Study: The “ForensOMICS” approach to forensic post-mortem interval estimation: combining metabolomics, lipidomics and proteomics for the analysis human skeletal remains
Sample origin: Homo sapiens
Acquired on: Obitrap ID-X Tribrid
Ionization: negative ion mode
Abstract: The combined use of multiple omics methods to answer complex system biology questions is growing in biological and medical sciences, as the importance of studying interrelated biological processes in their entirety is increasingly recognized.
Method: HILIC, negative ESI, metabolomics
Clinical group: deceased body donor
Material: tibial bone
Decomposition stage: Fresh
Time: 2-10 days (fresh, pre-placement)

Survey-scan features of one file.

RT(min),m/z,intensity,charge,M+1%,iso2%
2.06,400.172,1.4e5,1,23,-
2.06,596.998,1.2e5,-,-,-
2.06,446.162,1.2e5,1,28,-
2.06,618.352,9.9e4,1,38,-
2.06,425.255,8.7e4,-,-,-
2.06,535.330,5.8e4,-,-,-
2.06,584.429,5.4e4,1,42,-
2.06,631.999,5.0e4,-,-,-
2.06,728.986,4.6e4,-,-,-
2.06,860.554,4.4e4,1,76,-
2.06,711.465,4.3e4,-,-,-
2.06,354.167,4.1e4,-,-,-
2.06,513.344,3.1e4,-,-,-
2.06,586.444,3.0e4,-,-,-
2.07,597.302,1.1e5,1,24,-
2.07,483.271,3.9e4,-,-,-
2.08,742.457,1.2e5,1,55,-
2.08,428.151,1.0e5,1,44,-
2.08,353.214,9.4e4,1,27,-
2.08,576.406,8.3e4,-,-,-
2.08,433.278,8.3e4,-,-,-
2.08,569.371,7.8e4,1,43,-
2.08,610.390,7.6e4,-,-,-
2.08,529.372,6.4e4,-,-,-
2.08,588.406,5.7e4,1,38,-
2.08,382.162,5.4e4,1,37,-
2.08,469.282,5.3e4,-,-,-
2.08,682.996,4.8e4,-,-,-
2.08,542.419,4.7e4,1,35,-
2.08,513.305,4.6e4,-,-,-
2.08,365.229,4.1e4,-,-,-
2.08,463.341,3.9e4,1,40,-
2.08,618.450,3.5e4,-,-,-
2.08,678.809,3.1e4,-,-,-
2.09,590.422,1.5e5,1,37,-
2.09,592.401,1.4e5,1,48,-
2.09,566.419,7.5e4,1,47,-
2.09,506.286,7.1e4,-,-,-
2.09,417.284,6.9e4,-,-,-
2.09,553.374,6.2e4,1,41,-
2.09,355.201,5.0e4,1,29,24
2.09,389.196,4.2e4,-,-,-
2.09,570.450,4.1e4,1,47,-
2.09,579.008,4.0e4,-,-,-
2.09,741.476,3.8e4,-,-,-
2.09,590.386,3.7e4,-,-,-
2.09,697.449,3.4e4,-,-,-
2.09,598.001,3.4e4,-,-,-
2.09,602.358,3.1e4,-,-,-
2.09,434.174,3.0e4,-,-,-
2.10,577.354,8.4e4,1,40,45
2.10,363.219,6.1e4,-,-,-
2.10,575.338,5.9e4,1,51,-
2.10,743.492,3.1e4,-,-,-
2.11,405.226,1.3e5,1,28,-
2.11,1066.993,1.2e5,1,30,-
2.11,360.216,4.0e4,-,-,-
2.11,664.417,3.8e4,1,50,-
2.11,737.481,3.5e4,1,57,-
2.12,581.372,1.3e5,1,57,-
2.12,568.434,1.0e5,1,41,-
2.12,758.452,9.9e4,1,46,-
2.12,509.286,6.1e4,-,-,-
2.12,472.177,3.2e4,-,-,-
2.12,757.471,3.1e4,-,-,-
2.13,642.003,5.2e4,-,-,-
2.13,474.851,4.4e4,-,-,-
2.13,375.191,3.5e4,-,-,-
2.13,594.842,3.2e4,-,-,-
2.14,565.377,8.4e4,1,36,-
2.14,625.398,8.1e4,-,-,-
2.14,626.401,5.4e4,-,-,-
2.14,713.475,4.5e4,-,-,-
2.14,454.167,3.9e4,-,-,-
2.15,512.297,1.2e5,-,-,-
2.15,567.392,1.2e5,1,40,-
2.15,579.388,5.3e4,-,-,-
2.15,426.188,5.1e4,-,-,-
2.15,467.300,4.1e4,-,-,-
2.16,522.281,6.7e4,1,38,-
2.16,357.180,5.7e4,1,33,-
2.16,609.403,5.5e4,1,54,-
2.16,705.441,3.8e4,-,-,-
2.16,391.223,3.8e4,-,-,-
2.17,410.193,1.3e5,1,26,-
2.17,616.984,1.2e5,1,18,-
2.17,786.483,5.4e4,1,69,-
2.17,794.978,5.2e4,-,-,-
2.17,667.439,4.1e4,-,-,-
2.17,697.991,4.0e4,-,-,-
2.18,665.006,1.3e5,1,19,-
2.18,373.043,1.2e5,1,26,19
2.18,481.351,1.1e5,1,42,-
2.18,415.316,7.8e4,1,31,-
2.18,662.990,7.0e4,-,-,-
2.18,412.121,6.9e4,-,-,-
2.18,748.987,3.9e4,-,-,-
2.18,651.471,3.8e4,1,42,-
2.18,368.221,3.0e4,-,-,-
2.18,606.299,3.0e4,-,-,-
2.19,417.239,3.8e4,-,-,-
2.19,649.011,3.4e4,-,-,-
2.19,693.454,3.1e4,-,-,-
2.19,613.394,3.1e4,1,53,-
2.19,669.397,3.0e4,-,-,-
2.20,582.877,3.9e4,-,-,-
2.20,571.383,3.7e4,1,41,-
2.21,555.388,4.7e4,-,-,-
2.21,542.838,3.6e4,-,-,-
2.22,751.497,4.2e4,1,54,-
2.22,395.242,4.1e4,-,-,-
2.22,421.046,3.5e4,-,-,-
2.22,482.198,3.3e4,1,50,-
2.23,394.294,1.5e5,1,25,-
2.23,632.315,9.5e4,1,28,-
2.23,465.320,5.7e4,1,32,-
2.23,500.276,4.6e4,-,-,-
2.23,385.211,3.3e4,-,-,-
2.23,511.362,3.1e4,-,-,-
2.24,715.002,1.2e5,1,20,-
2.24,730.997,1.0e5,1,30,-
2.24,445.258,9.3e4,-,-,-
2.24,624.990,3.0e4,-,-,-
2.25,407.242,5.6e4,-,-,-
2.25,429.283,4.4e4,1,26,-
2.25,700.302,4.2e4,1,38,-
2.27,526.313,1.3e5,1,26,-
2.27,476.276,9.6e4,1,24,-
2.27,455.248,7.5e4,-,-,-
2.27,509.333,6.6e4,1,30,-
2.27,446.261,3.4e4,-,-,-
2.28,666.981,4.6e4,-,-,-
2.28,773.375,3.7e4,-,-,-
2.29,455.299,8.4e4,1,27,-
2.29,641.425,6.0e4,1,34,-
2.29,560.346,4.6e4,-,-,-
2.29,667.305,4.5e4,1,40,-
2.29,370.294,3.0e4,-,-,-
2.30,471.330,6.6e4,1,49,-
2.30,388.341,4.2e4,-,-,-
2.30,727.387,3.4e4,1,37,-
2.30,552.328,4.5e4,-,-,-
2.30,590.344,4.2e4,1,43,-
2.30,553.330,3.7e4,-,-,-
2.30,730.327,3.5e4,1,74,-
2.31,497.346,1.2e5,1,37,-
2.31,458.198,6.0e4,1,40,-
2.31,772.374,5.9e4,-,-,-
2.31,581.403,5.7e4,-,-,-
2.31,361.211,5.5e4,1,29,-
2.31,412.208,3.5e4,-,-,-
2.31,513.341,3.3e4,-,-,-
2.31,495.330,3.2e4,-,-,-
2.32,443.299,6.4e4,1,26,-
2.32,522.318,6.3e4,1,47,-
2.32,686.400,5.8e4,1,32,-
2.32,659.505,5.0e4,-,-,-
2.32,865.600,3.0e4,-,-,-
2.33,655.440,1.5e5,1,42,12
2.33,773.591,3.6e4,1,58,-
2.33,626.367,2.9e4,1,44,-
2.34,469.315,1.3e5,1,24,-
2.34,511.302,7.1e4,1,29,-
2.34,507.119,6.9e4,1,41,26
2.34,891.615,4.2e4,1,45,-
2.34,780.993,3.5e4,-,-,-
2.34,660.508,3.5e4,-,-,-
2.34,863.585,2.9e4,-,-,-
2.35,463.341,4.8e4,-,-,-
2.35,450.260,4.1e4,-,-,-
2.35,442.892,3.1e4,-,-,-
2.36,484.214,3.4e4,-,-,-
2.36,387.227,3.1e4,-,-,-
2.37,681.455,8.9e4,1,53,-
2.37,733.486,3.5e4,-,-,-
2.37,368.315,3.4e4,-,-,-
2.37,849.569,3.0e4,-,-,-
2.37,550.312,3.0e4,-,-,-
2.38,391.250,5.6e4,-,-,-
2.38,457.315,4.5e4,-,-,-
2.39,812.277,1.2e5,1,36,-
2.39,481.311,5.9e4,-,-,-
2.39,550.349,5.9e4,-,-,-
2.39,828.251,5.3e4,1,55,-
2.39,455.336,5.1e4,1,37,-
2.39,691.437,4.9e4,1,61,-
2.39,718.415,4.8e4,1,52,-
2.39,818.232,4.7e4,-,-,-
2.39,1049.001,4.1e4,-,-,-
2.39,394.331,3.9e4,-,-,-
2.39,896.238,3.6e4,-,-,-
2.39,456.251,3.5e4,-,-,-
2.40,692.277,1.0e5,1,35,-
2.40,691.395,9.7e4,1,43,42
2.40,660.278,9.2e4,1,32,-
2.40,682.257,9.1e4,1,31,-
2.40,670.286,9.1e4,1,31,-
2.40,598.287,7.0e4,1,38,-
2.40,1103.646,6.9e4,1,44,-
2.40,738.273,6.5e4,1,34,-
